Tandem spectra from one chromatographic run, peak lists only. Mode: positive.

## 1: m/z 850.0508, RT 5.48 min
807.9883:999 675.9646:236 807.9025:186 809.0472:149 695.9829:115 563.9816:114 459.9665:106 492.0810:106 808.9665:106 359.9445:100 581.6031:94 655.9682:93 326.0807:87 808.8694:86

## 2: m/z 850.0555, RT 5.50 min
808.0096:999 675.9566:213 563.9665:150 809.0134:130 298.9207:122 245.9434:109 543.9470:107 227.9185:106 311.1522:102 615.0125:102 522.9164:100 636.0778:100 484.0742:99 677.0281:97

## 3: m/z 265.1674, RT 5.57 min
265.1697:999 211.1522:195 197.1336:186 235.1267:176 178.0826:160 240.9135:115 93.0624:112 188.1364:90 110.0913:67 219.0740:61 219.1425:35

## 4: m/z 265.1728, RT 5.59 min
265.1694:999 175.1429:155 188.0679:152 223.1212:147 163.1041:142 153.0502:136 194.0721:133 219.0829:131 249.0933:131

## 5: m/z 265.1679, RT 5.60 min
265.1717:999 255.1212:215 174.0848:175 236.1228:148 95.0646:129

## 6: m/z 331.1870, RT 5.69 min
331.1876:999 276.1588:108 311.2599:36 276.1309:34 244.1473:34 307.0695:33 80.9445:29 269.1812:29 307.0215:21 286.2310:20 259.1728:17 295.1756:17

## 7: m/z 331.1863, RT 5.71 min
307.0789:999 152.9915:865 116.0706:746 150.0602:671 329.1920:567 272.0795:552 272.1068:492 324.9899:418 161.1288:313 198.1196:164

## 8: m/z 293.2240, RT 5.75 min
293.2208:999 247.1867:257 221.1161:197 291.1954:150 248.1767:85 177.1167:78 277.1818:76 163.1203:75 222.1212:70 235.1336:66 291.1177:53 219.1797:47 270.0704:41 165.0934:37

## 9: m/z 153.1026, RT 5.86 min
153.1017:999 152.2210:160 152.0718:86 153.1369:58

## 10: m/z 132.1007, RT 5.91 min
132.1039:999 86.0935:149 116.0057:138

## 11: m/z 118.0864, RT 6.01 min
118.0852:999 118.0568:185

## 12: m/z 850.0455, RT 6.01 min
807.9926:999 808.9994:641 850.0511:580 563.9698:307 675.9600:254 240.1343:194 807.9099:171 359.9502:169 461.9622:149 695.9875:149 329.9447:136 155.9726:131 347.1870:120 583.9675:120

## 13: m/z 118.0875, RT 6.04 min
118.0894:999 118.1231:150 117.7180:117

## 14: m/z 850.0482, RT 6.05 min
807.9984:999 809.0132:336 787.9977:133 808.9673:133 563.9704:130 655.9971:119 450.9251:114 583.9567:110 432.9583:107 847.5369:104 255.9161:101 451.9550:96 676.9689:96 789.9440:96

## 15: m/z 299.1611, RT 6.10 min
299.1569:999 295.0894:187 243.0635:140 280.2315:118 257.2540:116 227.0413:113

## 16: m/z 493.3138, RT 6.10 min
493.3149:999 219.1024:219 299.1581:130 215.1086:89 220.1179:78 465.0646:73 294.2009:70 437.1938:68 365.1784:65 237.1264:63 478.2257:39 300.6981:32

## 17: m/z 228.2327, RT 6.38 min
228.2356:999 141.1036:294 163.0862:219 181.0969:217 225.1385:152 153.0835:145 154.0755:130 209.1797:122 167.1014:117 211.1113:112 182.0934:102 138.8796:75

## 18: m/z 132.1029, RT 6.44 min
132.1011:999 131.9781:125 132.0706:105 131.1625:49

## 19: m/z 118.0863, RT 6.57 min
118.0865:999 118.0504:101

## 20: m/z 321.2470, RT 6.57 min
247.1771:999 317.1004:753 211.2027:671 219.1787:581 233.1227:581 152.0621:500 319.2173:500 300.0976:433 201.1193:388 265.1958:350 319.2653:350 192.1776:216 303.2324:194 277.1373:186

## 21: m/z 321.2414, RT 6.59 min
321.2448:999 319.2648:215 247.1691:162 203.9950:152 248.1916:133 276.1018:123 303.2773:118 177.1286:116 298.0775:106 319.2059:89 303.0526:82 319.1412:80

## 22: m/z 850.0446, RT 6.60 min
807.9900:999 809.0264:173 808.9783:143 250.9105:125 576.3068:120 807.9135:118 296.2668:116 145.0536:113 237.9481:111 233.1637:109 451.0649:109 523.9551:109 243.1315:106 284.8858:100

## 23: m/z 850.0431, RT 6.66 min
808.0050:999 850.0421:836 809.0009:447 655.9661:188 353.2136:173 184.0649:161 807.9182:161 785.4211:156 620.2836:153 578.3305:148 603.8936:141 281.2168:138 370.9964:138 247.9062:135

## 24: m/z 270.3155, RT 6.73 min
251.1674:999 229.2176:766 252.1755:700 211.1612:666

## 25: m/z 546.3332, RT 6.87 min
375.1714:999 487.2983:836 263.0474:628 319.1062:417 488.3037:306 431.2313:243 376.1786:160 264.0486:133 432.2382:91 320.1147:85 487.2339:79 433.2379:45 252.2971:43 360.1324:41

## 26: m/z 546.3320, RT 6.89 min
487.2939:999 375.1697:741 263.0463:353 488.3050:273 319.1089:268 431.2346:232 376.1755:206 377.1811:95 320.1111:90 432.2426:79 416.2022:59 257.2008:51 265.0456:51 377.1509:50

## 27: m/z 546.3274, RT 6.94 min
487.2976:999 375.1662:363 488.2972:338 431.2291:232 104.0513:216 376.1732:205 319.0983:195 320.1171:191 489.3049:141 86.0950:132 375.1284:123 242.1873:95 263.0389:87 403.1979:83

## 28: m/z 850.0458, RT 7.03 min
807.9893:999 850.0405:592 809.0035:266 675.9837:206 87.0489:170 192.0732:159 246.9157:141 543.9427:141 524.9849:139 449.9572:127 487.2770:125 174.0726:123 345.9287:118 341.1521:116

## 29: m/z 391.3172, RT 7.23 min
313.2738:999 239.2380:775 331.2879:542 332.2946:163 331.2211:101 130.0366:97 314.1987:95 353.2462:87 123.1220:81 258.2378:81 332.1990:77 241.2445:74 197.1222:68 335.1279:68

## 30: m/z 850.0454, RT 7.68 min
807.9945:999 850.0578:350 807.9200:194 808.9954:185 439.9898:128 675.9884:121 236.8993:119 675.9346:117 695.9835:107 255.0860:101 184.0097:98 261.0920:94 234.9611:92 326.9601:91

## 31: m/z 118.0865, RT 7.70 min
118.0855:999 117.9527:149 118.0574:149 117.9325:93

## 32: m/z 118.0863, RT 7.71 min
118.0870:999 113.9524:152

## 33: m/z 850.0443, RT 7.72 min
807.9996:999 850.0482:799 809.0101:250 135.9617:167 551.4868:155 675.9836:150 583.9423:143 341.2411:138 422.0372:136 563.9628:131 809.9901:119 342.7590:117 656.9884:112 552.5577:107

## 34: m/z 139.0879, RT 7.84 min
139.0881:999 121.0745:361 111.0937:170

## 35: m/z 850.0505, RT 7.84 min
808.0004:999 850.0574:281 675.9808:193 809.0027:188 289.0818:136 810.0262:78 175.9904:75 807.8535:70 501.0005:68 655.9810:68 676.9790:60 404.1698:59 340.9166:58 295.1773:57

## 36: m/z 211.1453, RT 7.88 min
211.1492:999 183.1539:161 154.0741:110

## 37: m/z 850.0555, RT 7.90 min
808.0033:999 850.0524:788 808.9924:479 675.9910:286 173.9769:241 236.9569:199 248.8809:193 348.9263:175 543.9537:175 808.2486:169 267.0099:165 543.9060:162 177.0882:160 695.9374:160

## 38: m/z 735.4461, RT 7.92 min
735.4423:999 381.2990:212 565.5201:63 602.3381:40 566.5247:34 323.1519:30 457.2913:25 324.1489:25 623.3362:23 527.3090:22 354.1475:21 606.3335:20 546.2845:20 219.1713:19

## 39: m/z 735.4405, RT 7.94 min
735.4470:999 381.2976:390 565.5200:64 733.3754:51 379.2256:48 219.1728:42 259.1685:39 269.2809:35 203.1328:34 299.2530:33 377.8099:33 565.4337:33 261.9930:31 458.2561:30

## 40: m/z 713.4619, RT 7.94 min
379.2106:999 323.1457:993 259.1673:987 545.2737:732 601.3474:569 489.2045:510 415.1735:471 260.1790:457 583.3121:370 546.2803:350 601.3109:335 471.2070:267 527.2919:267 602.3191:258

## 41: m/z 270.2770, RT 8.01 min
270.2774:999 167.1641:92

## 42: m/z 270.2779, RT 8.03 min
151.0849:999 211.1459:823 230.1416:617 268.2679:485 186.8827:426

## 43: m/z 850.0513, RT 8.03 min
807.9780:999 808.0192:742 850.0461:451 807.8881:237 319.9328:194 809.0158:182 487.8520:155 450.9707:150 675.9652:150 516.9641:140 212.9135:137 235.9690:137 297.9594:137 389.9555:137

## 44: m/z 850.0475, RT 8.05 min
807.9998:999 850.0392:539 809.0121:448 675.9746:325 563.9620:166 237.9809:116 197.1300:114 228.9151:108 807.8811:108 302.9275:101 655.9609:101 250.9130:95 299.9267:90 451.9467:90

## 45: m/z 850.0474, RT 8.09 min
807.9954:999 809.0056:240 319.9180:160 242.8424:140 545.9626:135 266.9259:118 675.9803:118 808.8619:118 201.0842:111 430.9687:111 583.9761:111 302.1056:106 494.9775:106 676.9782:96

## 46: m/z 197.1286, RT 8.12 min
197.1254:999 98.0643:100 91.0498:72 170.1357:27

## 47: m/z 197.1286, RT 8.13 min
197.1317:999 91.0493:184 100.0769:148 116.0389:109 124.1040:77

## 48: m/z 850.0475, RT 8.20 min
808.0002:999 850.0444:502 808.9909:239 675.9930:218 299.9319:183 233.1783:120 259.9445:119 227.9240:117 563.9312:108 319.9363:105 436.9396:105 431.9060:101 471.9646:101 381.3036:99

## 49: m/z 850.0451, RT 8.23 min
807.9893:999 850.0461:465 809.0157:297 359.9476:129 563.9584:123 807.9226:121 543.9561:99 357.0507:95 694.9904:95 329.9800:91 484.1302:82 451.9462:80 436.9692:79 630.9110:77

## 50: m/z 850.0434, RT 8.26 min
808.0016:999 850.0430:251 808.9866:250 809.9988:130 807.9122:120 393.9836:115 808.9324:103 328.9662:91 808.8843:91 339.8904:84 675.9371:80 807.8694:78 368.8859:76 424.2038:73

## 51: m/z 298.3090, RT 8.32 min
298.3113:999 184.8850:32

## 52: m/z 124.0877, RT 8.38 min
124.0872:999 123.0909:267 123.9577:65

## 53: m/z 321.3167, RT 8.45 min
93.0682:999 107.9682:958 97.1046:848 303.3034:643 265.2311:520 303.2828:465

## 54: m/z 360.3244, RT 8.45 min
360.3202:999 358.3672:51

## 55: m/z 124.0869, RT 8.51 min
124.0863:999 124.0340:121 123.1184:98 123.0827:85

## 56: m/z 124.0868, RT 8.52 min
124.0871:999 123.9605:215 123.0510:115 123.0944:102 124.0564:86

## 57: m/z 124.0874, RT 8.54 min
124.0878:999

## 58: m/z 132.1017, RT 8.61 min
121.9634:999 86.0704:880 86.0965:760

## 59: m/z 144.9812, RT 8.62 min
144.9796:999 121.9637:768 103.9544:240 131.9170:202 88.0785:186 121.9436:160 131.9587:118

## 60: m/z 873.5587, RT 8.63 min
645.3416:999 631.3344:995 632.3456:423 405.1333:383 646.3509:383 299.2545:360 511.4583:328 527.6898:234 527.2018:225 495.2414:207 698.4308:194 761.2635:189 363.0585:185 505.0792:176

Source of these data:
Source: Staphylococcus gallinarum
Acquired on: maXis
This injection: extract: methanol; material: bacterial culture supernatant extract; setting: healthy human skin isolate; medium: Tryptic Soy Broth
Project: Staphylococcus healthy skin isolates
